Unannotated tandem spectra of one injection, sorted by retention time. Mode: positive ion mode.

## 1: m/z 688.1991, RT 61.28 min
(147.0658, 156)
(149.0449, 415)
(151.0416, 163)
(221.0844, 493)
(222.0848, 228)
(223.0809, 335)
(225.0438, 218)
(227.0384, 204)
(283.0485, 150)
(287.0077, 205)
(341.0174, 332)
(342.0179, 379)
(343.0154, 1000)
(344.0158, 410)
(345.0138, 429)
(355.0696, 255)
(356.0705, 260)
(357.0674, 775)
(358.0678, 260)
(359.0612, 280)
(360.0294, 268)
(361.0259, 788)
(362.0266, 279)
(363.0247, 370)
(402.9817, 156)
(431.0870, 426)
(432.0871, 190)
(433.0854, 251)

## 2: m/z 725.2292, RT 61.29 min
(203.1498, 37)
(287.2381, 27)
(361.3179, 374)
(362.3013, 169)
(364.2228, 1000)
(365.3231, 416)
(386.3846, 45)
(426.9188, 51)
(476.3407, 31)
(542.4651, 49)
(561.1241, 30)
(578.6146, 84)
(580.6565, 28)
(583.6005, 48)
(600.6207, 159)
(601.6747, 69)
(605.6885, 52)
(627.6370, 142)
(647.5836, 53)
(665.5807, 61)
(666.5829, 210)
(667.5676, 23)
(681.6825, 259)
(682.5198, 156)
(689.6849, 38)
(706.6663, 188)
(707.5889, 283)
(708.6939, 104)

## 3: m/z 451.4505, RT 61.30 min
(359.4382, 46)
(361.3973, 27)
(377.4297, 147)
(379.4609, 37)
(397.4542, 1000)

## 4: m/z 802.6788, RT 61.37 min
(184.0332, 228)
(442.3594, 22)
(640.7411, 1000)
(641.3715, 31)
(661.6714, 57)
(679.6906, 25)
(759.6446, 298)

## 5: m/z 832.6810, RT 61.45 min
(387.3279, 243)
(446.4241, 1000)
(472.4288, 46)
(691.6788, 47)
(814.7239, 121)

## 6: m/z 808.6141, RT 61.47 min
(184.0056, 36)
(361.3210, 44)
(362.3488, 68)
(387.3384, 214)
(388.3458, 366)
(389.3351, 164)
(420.3708, 772)
(421.3875, 1000)
(422.3683, 457)
(446.4035, 280)
(447.4140, 428)
(448.3933, 233)
(625.6278, 33)
(628.7094, 271)
(630.6732, 31)
(646.7065, 115)
(666.7136, 35)
(667.7076, 622)
(748.6783, 26)
(749.6323, 309)
(789.7155, 178)
(790.7181, 295)

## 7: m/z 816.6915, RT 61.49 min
(124.9997, 89)
(184.0732, 1000)
(185.0767, 268)
(186.0775, 175)

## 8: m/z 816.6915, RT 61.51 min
(184.0113, 1000)
(184.9877, 347)
(186.0769, 206)
(187.0608, 28)
(631.7520, 305)
(675.8221, 30)
(718.7155, 30)
(757.6187, 138)
(758.7682, 26)
(773.6697, 67)
(798.7964, 266)
(799.7797, 25)

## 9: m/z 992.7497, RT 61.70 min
(384.3987, 157)
(389.1826, 133)
(390.0176, 199)
(399.1976, 117)
(469.9197, 152)
(502.3603, 114)
(507.5676, 134)
(525.0673, 125)
(627.7076, 143)
(635.5536, 143)
(649.9423, 235)
(650.8318, 186)
(668.7947, 300)
(680.6407, 134)
(691.5576, 192)
(784.2136, 167)
(796.7092, 286)
(797.7870, 150)
(810.8105, 682)
(812.8915, 147)
(830.9171, 221)
(890.0909, 133)
(933.6744, 299)
(934.9180, 151)
(952.5469, 143)
(974.1776, 176)
(975.0367, 1000)
(975.9550, 560)

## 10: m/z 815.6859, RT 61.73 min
(183.9898, 1000)
(184.9651, 221)
(185.9794, 89)
(630.6334, 45)
(756.6337, 21)
(797.6993, 238)

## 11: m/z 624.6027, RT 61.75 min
(106.8654, 33)
(117.8505, 28)
(119.0017, 34)
(147.0658, 91)
(149.0448, 296)
(159.0106, 32)
(199.1466, 34)
(207.0320, 218)
(221.0844, 1000)
(225.0430, 513)
(239.0949, 310)
(281.0510, 264)
(295.1023, 236)
(299.0612, 169)
(301.0056, 35)
(355.0734, 48)
(369.1208, 114)
(394.8349, 34)
(410.0288, 32)
(567.8594, 39)

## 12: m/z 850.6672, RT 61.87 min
(183.9730, 1000)
(185.0290, 33)
(564.4879, 20)
(651.6978, 34)
(667.7490, 36)
(707.7008, 24)
(708.8904, 53)
(709.7259, 447)
(790.7087, 49)
(791.6537, 150)

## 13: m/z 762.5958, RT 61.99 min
(184.0220, 1000)
(184.9930, 124)
(186.0428, 38)
(577.6868, 108)
(621.7403, 31)
(638.7148, 21)
(663.5936, 34)

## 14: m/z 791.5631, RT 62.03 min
(183.9937, 1000)
(185.0138, 143)
(185.9824, 33)
(605.6660, 48)
(606.6437, 501)
(731.6757, 26)
(772.8323, 27)

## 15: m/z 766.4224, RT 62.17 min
(95.0853, 44)
(97.0644, 31)
(109.1013, 27)
(120.9660, 167)
(121.1007, 42)
(124.9999, 23)
(135.1170, 38)
(145.9974, 30)
(146.9818, 158)
(164.0083, 188)
(184.0733, 1000)
(185.0767, 56)
(186.0774, 36)
(279.2680, 53)
(294.3147, 58)
(295.3187, 49)
(307.2986, 37)
(321.3156, 44)
(322.3472, 32)
(323.3496, 42)
(441.2408, 27)
(455.2528, 25)
(561.5284, 24)
(603.5721, 54)
(625.5577, 50)
(668.4752, 126)
(707.5021, 69)
(723.5299, 147)

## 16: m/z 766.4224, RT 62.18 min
(183.9693, 175)
(406.3303, 52)
(414.2684, 30)
(428.3583, 37)
(603.6821, 34)
(619.7341, 22)
(625.5885, 229)
(641.7076, 53)
(642.7391, 32)
(643.6732, 48)
(668.6501, 114)
(707.5260, 572)
(708.3073, 21)
(723.5978, 1000)
(724.2567, 21)
(748.6687, 49)
(749.5656, 46)

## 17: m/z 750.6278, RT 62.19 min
(184.0733, 1000)
(185.0768, 237)
(186.0777, 100)
(626.5834, 126)

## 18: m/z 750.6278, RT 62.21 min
(184.0073, 1000)
(184.9902, 280)
(185.9913, 82)
(364.2823, 37)
(387.3769, 21)
(390.3361, 22)
(626.6976, 124)
(732.6879, 23)

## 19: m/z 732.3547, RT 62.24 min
(96.8753, 15)
(114.8867, 16)
(144.0606, 14)
(150.1077, 14)
(156.9102, 14)
(157.9682, 19)
(162.8188, 12)
(176.9756, 15)
(184.0732, 248)
(201.1436, 14)
(236.8594, 14)
(266.9060, 14)
(337.9428, 14)
(732.3538, 1000)

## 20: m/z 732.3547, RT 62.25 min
(184.0141, 1000)
(339.3488, 24)
(392.3467, 85)
(393.3561, 114)
(394.4208, 59)
(591.7100, 124)
(713.7458, 52)
(714.6992, 72)
(715.6210, 26)

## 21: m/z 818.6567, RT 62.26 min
(124.9997, 33)
(184.0734, 1000)
(185.0769, 241)
(186.0777, 109)

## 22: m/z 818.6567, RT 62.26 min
(183.9797, 1000)
(184.9826, 288)
(186.0105, 145)
(434.4745, 66)
(633.7496, 541)
(759.6328, 106)
(800.8030, 82)

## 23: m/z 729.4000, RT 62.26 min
(298.2634, 70)
(339.4009, 225)
(340.7237, 81)
(342.1143, 324)
(343.1672, 218)
(390.2982, 657)
(391.3875, 731)
(392.3954, 267)
(393.4188, 427)
(404.4463, 81)
(456.3131, 128)
(495.7540, 178)
(529.5554, 87)
(546.6162, 286)
(561.8760, 116)
(588.7334, 239)
(589.7792, 106)
(631.4966, 90)
(669.7137, 466)
(670.6628, 363)
(685.7522, 329)
(687.0128, 109)
(700.8798, 104)
(701.9426, 227)
(710.5740, 241)
(711.7328, 817)
(712.5549, 1000)
(720.1628, 159)

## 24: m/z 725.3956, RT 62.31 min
(340.0417, 212)
(351.3886, 1000)
(706.2972, 29)
(707.5534, 89)
(708.4811, 409)

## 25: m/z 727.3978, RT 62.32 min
(152.1477, 24)
(152.9852, 28)
(165.1052, 40)
(207.2538, 24)
(340.1187, 132)
(341.0399, 108)
(342.1347, 313)
(351.3590, 1000)
(352.4050, 305)
(353.4200, 602)
(364.4374, 64)
(413.4540, 42)
(544.6631, 27)
(586.9570, 33)
(668.6479, 122)
(677.6113, 26)
(708.3934, 95)
(709.8372, 338)
(710.5618, 970)
(711.4047, 24)

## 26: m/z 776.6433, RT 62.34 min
(184.0131, 1000)
(184.9958, 229)
(185.9944, 73)
(652.6882, 146)

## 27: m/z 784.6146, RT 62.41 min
(146.9817, 162)
(184.0732, 1000)
(207.9983, 36)
(363.2895, 99)
(364.2922, 175)
(365.2957, 109)
(391.3202, 109)
(392.3238, 184)
(393.3270, 118)
(421.3258, 39)
(578.5186, 31)
(579.5145, 34)
(579.5928, 24)
(600.5026, 87)
(601.5089, 86)
(643.6027, 132)
(724.4956, 44)
(725.5555, 79)

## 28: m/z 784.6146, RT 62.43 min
(184.0022, 120)
(363.2929, 54)
(364.2811, 124)
(365.3217, 74)
(391.3520, 95)
(392.3409, 414)
(393.3361, 441)
(394.3071, 232)
(420.3657, 262)
(421.3594, 439)
(422.3851, 276)
(511.4649, 22)
(600.6504, 21)
(601.6913, 52)
(642.8660, 32)
(643.6993, 1000)
(724.5775, 166)
(725.5827, 465)
(749.7913, 23)
(766.7037, 256)

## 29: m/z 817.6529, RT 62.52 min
(183.9954, 1000)
(184.9760, 199)
(185.9917, 41)
(654.7050, 29)
(655.7051, 195)
(758.7176, 21)
(799.8274, 53)

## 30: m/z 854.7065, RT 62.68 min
(125.0014, 26)
(136.1455, 20)
(184.0732, 1000)
(185.0769, 56)
(186.0768, 45)
(207.9978, 26)
(465.0336, 21)
(521.5064, 21)
(532.6664, 21)
(595.8209, 23)
(645.1107, 21)
(671.6136, 307)
(795.6058, 190)
(811.5595, 24)
(847.1258, 23)

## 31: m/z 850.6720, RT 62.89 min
(124.9999, 5)
(184.0735, 140)
(850.6742, 1000)

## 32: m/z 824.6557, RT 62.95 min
(183.9878, 599)
(641.5291, 35)
(683.6814, 1000)
(764.6962, 190)
(765.6650, 660)

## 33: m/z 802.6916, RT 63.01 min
(124.9997, 28)
(184.0733, 1000)
(185.0769, 135)
(186.0777, 30)

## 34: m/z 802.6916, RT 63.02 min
(183.9713, 1000)
(184.9732, 120)
(661.6787, 50)
(759.6187, 39)
(783.7824, 42)
(784.7787, 110)
(802.6894, 303)

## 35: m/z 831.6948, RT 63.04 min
(184.0009, 248)
(184.9889, 27)
(385.2975, 218)
(446.3442, 24)
(448.3821, 1000)
(633.6435, 23)
(691.6775, 25)
(789.6810, 65)
(814.7065, 229)

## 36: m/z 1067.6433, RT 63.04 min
(787.3308, 136)
(843.3928, 771)
(899.4556, 963)
(955.5181, 1000)
(1011.5798, 216)

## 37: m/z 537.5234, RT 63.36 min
(99.1079, 86)
(113.1316, 127)
(122.9905, 56)
(125.1432, 35)
(127.0693, 152)
(137.1160, 74)
(141.0375, 220)
(151.1142, 48)
(155.1005, 201)
(169.0660, 178)
(179.1797, 25)
(183.1505, 86)
(193.2264, 42)
(221.2777, 20)
(239.2278, 149)
(257.2846, 82)
(263.2817, 285)
(281.2669, 1000)
(282.1617, 37)
(297.2910, 349)
(504.2315, 29)
(519.5973, 118)
(520.4006, 82)

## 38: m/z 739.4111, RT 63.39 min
(340.0543, 227)
(347.3814, 302)
(365.3289, 1000)
(378.3880, 21)
(441.3296, 29)
(469.3891, 30)
(470.4739, 42)
(498.4964, 21)
(591.7089, 23)
(592.6636, 187)
(593.7957, 44)
(600.5532, 36)
(614.7145, 187)
(615.6838, 66)
(618.6719, 169)
(619.6934, 361)
(640.7610, 199)
(641.7057, 174)
(679.6623, 65)
(720.9389, 101)
(722.2410, 571)

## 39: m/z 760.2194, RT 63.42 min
(147.0656, 53)
(149.0449, 133)
(184.0733, 1000)
(221.0840, 96)
(225.0429, 45)
(281.0511, 206)
(282.0517, 66)
(283.0479, 84)
(299.0618, 141)
(300.0620, 47)
(301.0593, 57)
(339.2894, 215)
(340.2928, 171)
(341.0178, 96)
(342.0176, 53)
(343.0156, 80)
(355.0699, 87)
(357.0680, 63)
(359.0297, 50)
(361.0261, 62)
(367.3208, 123)
(368.3244, 127)
(395.3516, 91)
(396.3556, 133)
(415.0370, 77)
(416.0382, 52)
(417.0341, 111)
(431.0856, 48)

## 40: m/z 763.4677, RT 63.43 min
(95.0852, 42)
(97.1008, 27)
(109.1011, 26)
(124.9998, 29)
(149.0449, 24)
(184.0733, 1000)
(185.0768, 115)
(186.0776, 33)
(283.0479, 20)
(322.0142, 59)

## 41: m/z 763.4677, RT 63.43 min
(183.9557, 541)
(184.9642, 60)
(281.1074, 66)
(281.9573, 60)
(283.0760, 112)
(284.0741, 63)
(301.0104, 28)
(321.9895, 229)
(389.3718, 491)
(407.4108, 1000)
(431.1555, 59)
(432.0984, 77)
(433.0947, 33)
(434.1102, 37)
(504.0226, 34)
(505.1160, 78)
(506.1356, 177)
(507.1252, 143)
(508.1397, 131)
(617.6421, 31)
(620.7400, 45)
(621.6796, 195)
(622.6718, 161)
(639.6489, 42)
(643.6080, 38)
(665.6686, 65)
(744.8281, 40)
(746.2663, 350)

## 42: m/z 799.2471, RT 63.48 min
(183.9844, 1000)
(184.9388, 34)
(266.3082, 21)
(558.4929, 24)
(591.7064, 22)
(593.6073, 28)
(613.8817, 31)
(615.6985, 22)
(618.8177, 40)
(657.7339, 144)
(658.8117, 97)
(676.8021, 21)
(738.7095, 111)
(739.6550, 759)
(740.6362, 222)
(741.6769, 37)
(754.8325, 21)
(755.9393, 35)
(763.7918, 20)
(780.8891, 64)
(781.7731, 95)

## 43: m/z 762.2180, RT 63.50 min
(184.0195, 515)
(185.0517, 48)
(281.0508, 263)
(282.0610, 188)
(283.0684, 362)
(284.0390, 99)
(285.1234, 94)
(299.0198, 49)
(300.1111, 38)
(301.0212, 65)
(342.1596, 39)
(343.0645, 72)
(357.1443, 79)
(422.4412, 52)
(429.2095, 50)
(430.1379, 63)
(431.1100, 281)
(432.1178, 131)
(433.1496, 143)
(503.2455, 49)
(504.2025, 81)
(505.1920, 328)
(506.2169, 224)
(507.1632, 399)
(619.7490, 89)
(620.7084, 1000)
(621.7182, 257)
(745.0181, 71)

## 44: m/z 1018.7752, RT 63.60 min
(353.2614, 238)
(375.2625, 235)
(389.0618, 248)
(406.3604, 380)
(522.9443, 175)
(559.3626, 159)
(676.8220, 890)
(768.9526, 247)
(777.5445, 151)
(802.5500, 409)
(810.7618, 152)
(826.5599, 208)
(836.7040, 250)
(852.9730, 162)
(855.6206, 229)
(856.6682, 922)
(861.1551, 219)
(868.9197, 181)
(878.6804, 427)
(885.0237, 295)
(885.9644, 154)
(898.8331, 416)
(915.6927, 189)
(958.9670, 556)
(962.7091, 311)
(987.1769, 342)
(1000.0122, 391)
(1000.9160, 1000)

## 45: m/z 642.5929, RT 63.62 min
(90.8659, 57)
(107.1272, 59)
(147.1566, 54)
(244.0493, 58)
(264.2702, 162)
(266.1289, 54)
(278.2838, 175)
(284.2984, 77)
(292.2978, 109)
(328.9083, 67)
(418.9226, 64)
(465.9873, 65)
(606.6096, 117)
(624.6199, 1000)
(626.6679, 61)

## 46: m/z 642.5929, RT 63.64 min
(264.3075, 32)
(292.3353, 39)
(339.3802, 166)
(340.3026, 303)
(341.3839, 349)
(342.3310, 402)
(343.3339, 202)
(369.3355, 51)
(397.4554, 26)
(537.7232, 28)
(582.5386, 23)
(584.7363, 27)
(605.5666, 25)
(606.8488, 62)
(607.6999, 784)
(614.7704, 23)
(624.7442, 664)
(625.6827, 1000)

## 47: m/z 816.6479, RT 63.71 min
(183.9469, 1000)
(184.9525, 184)
(376.4114, 37)
(632.7287, 44)
(758.4276, 49)
(759.5889, 28)
(799.7863, 63)

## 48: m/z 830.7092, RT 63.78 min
(183.9496, 416)
(184.9855, 36)
(470.3400, 63)
(481.3066, 34)
(631.6508, 40)
(645.7661, 38)
(667.7861, 22)
(668.6869, 965)
(688.8229, 35)
(689.6795, 377)
(707.6186, 68)
(771.3726, 64)
(787.5984, 1000)
(788.5994, 22)
(812.7576, 79)

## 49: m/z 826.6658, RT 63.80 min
(183.9630, 980)
(627.5787, 151)
(634.7051, 30)
(643.6813, 38)
(644.7094, 123)
(645.7485, 367)
(646.7156, 672)
(647.8269, 50)
(648.7040, 64)
(662.7568, 61)
(663.7034, 129)
(664.7137, 297)
(685.6825, 309)
(725.5659, 47)
(766.7258, 360)
(767.6848, 1000)
(783.7438, 47)
(808.8103, 31)

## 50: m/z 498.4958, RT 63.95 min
(184.2066, 64)
(185.2100, 52)
(213.2390, 36)
(240.2686, 508)
(241.2721, 562)
(242.2773, 52)
(244.2638, 75)
(245.2660, 43)
(268.3000, 729)
(269.3034, 1000)
(270.3073, 153)
(272.2946, 66)
(273.2979, 100)
(283.3215, 34)
(296.3314, 395)
(297.3346, 703)
(298.3379, 137)
(300.3279, 38)
(301.3293, 60)
(325.3666, 63)
(353.3988, 67)
(479.5380, 694)
(480.5417, 263)

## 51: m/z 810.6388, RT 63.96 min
(183.9797, 27)
(337.2496, 122)
(361.3627, 22)
(362.2802, 25)
(390.2477, 60)
(392.2481, 235)
(418.3425, 66)
(419.3869, 96)
(420.3397, 31)
(421.3633, 28)
(446.3517, 101)
(448.4072, 78)
(449.4036, 115)
(450.3987, 60)
(472.3877, 135)
(474.3956, 872)
(627.5930, 78)
(630.6746, 134)
(648.7651, 55)
(669.6600, 1000)
(750.5478, 121)
(751.5814, 778)
(766.6461, 50)
(767.6215, 26)
(792.6632, 184)

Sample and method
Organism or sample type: Homo sapiens
MS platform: LTQ Orbitrap Velos
Preparation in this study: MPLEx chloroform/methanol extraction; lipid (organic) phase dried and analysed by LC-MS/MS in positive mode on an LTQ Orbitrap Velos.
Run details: time: 7 hours; method: lipidomics, positive mode; material: Calu-3 2B4 cells; treatment: MERS-CoV delta4b mutant infection
Study: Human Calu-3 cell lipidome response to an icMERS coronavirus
